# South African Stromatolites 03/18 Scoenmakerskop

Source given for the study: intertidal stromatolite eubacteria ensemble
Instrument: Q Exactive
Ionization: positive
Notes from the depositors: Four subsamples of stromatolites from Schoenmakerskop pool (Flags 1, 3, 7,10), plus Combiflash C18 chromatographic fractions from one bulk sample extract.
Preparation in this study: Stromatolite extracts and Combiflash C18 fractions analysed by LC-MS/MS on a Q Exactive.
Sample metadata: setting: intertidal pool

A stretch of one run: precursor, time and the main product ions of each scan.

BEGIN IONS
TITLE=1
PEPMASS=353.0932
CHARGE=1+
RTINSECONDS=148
123.950 4
176.068 99
313.699 4
321.067 100
353.093 76
END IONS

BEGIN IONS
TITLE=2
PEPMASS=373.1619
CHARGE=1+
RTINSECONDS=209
90.977 35
110.062 13
160.037 20
162.054 12
176.069 20
177.076 18
188.068 57
190.084 100
208.060 32
264.050 45
296.077 18
335.722 14
END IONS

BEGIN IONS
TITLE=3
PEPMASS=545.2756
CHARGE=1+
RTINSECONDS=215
121.007 5
122.839 6
127.048 5
164.925 5
229.097 15
229.134 25
250.918 5
257.129 100
261.709 5
282.122 5
514.855 6
END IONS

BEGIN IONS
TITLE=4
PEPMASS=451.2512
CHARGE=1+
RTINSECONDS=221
177.089 100
207.099 70
253.142 10
269.136 2
283.152 41
301.161 8
329.194 8
377.215 3
434.211 4
END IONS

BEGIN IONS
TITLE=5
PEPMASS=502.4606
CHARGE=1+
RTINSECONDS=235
91.904 2
94.018 2
118.886 2
140.143 12
165.206 2
251.198 6
265.822 2
277.213 5
363.325 3
389.339 2
390.335 18
476.964 2
499.995 2
502.460 100
END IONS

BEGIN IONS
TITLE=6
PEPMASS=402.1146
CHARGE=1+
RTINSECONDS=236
91.903 2
204.079 17
248.068 98
266.079 4
289.096 4
295.133 9
324.101 11
338.115 40
339.123 100
402.114 60
END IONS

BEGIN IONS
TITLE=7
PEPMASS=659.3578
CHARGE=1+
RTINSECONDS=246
91.902 3
163.073 14
177.089 100
207.099 88
207.119 3
223.129 3
237.110 4
239.126 7
253.141 8
269.136 8
283.151 45
301.162 7
475.227 2
END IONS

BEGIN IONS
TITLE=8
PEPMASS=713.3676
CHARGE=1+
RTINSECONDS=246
177.088 12
198.097 4
207.099 9
261.109 5
329.948 5
337.160 87
337.198 7
369.186 38
376.007 4
413.215 5
452.933 4
651.330 100
683.353 27
END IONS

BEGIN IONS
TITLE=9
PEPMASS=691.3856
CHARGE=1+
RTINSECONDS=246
163.073 18
177.089 100
207.099 92
223.129 2
237.110 3
239.105 3
239.125 13
253.141 11
269.136 6
283.151 44
301.161 11
329.193 3
359.206 3
377.214 3
503.120 3
597.322 5
END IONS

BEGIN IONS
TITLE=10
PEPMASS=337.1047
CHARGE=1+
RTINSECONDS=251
80.948 3
174.091 3
191.065 3
288.317 3
296.069 30
337.105 100
END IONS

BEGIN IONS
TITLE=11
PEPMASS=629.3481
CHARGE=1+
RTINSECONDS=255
177.089 100
207.099 87
253.143 6
283.152 50
301.164 6
END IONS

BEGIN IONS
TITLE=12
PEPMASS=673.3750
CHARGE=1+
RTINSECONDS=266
177.089 100
207.099 82
253.141 5
283.152 43
301.162 8
329.194 3
END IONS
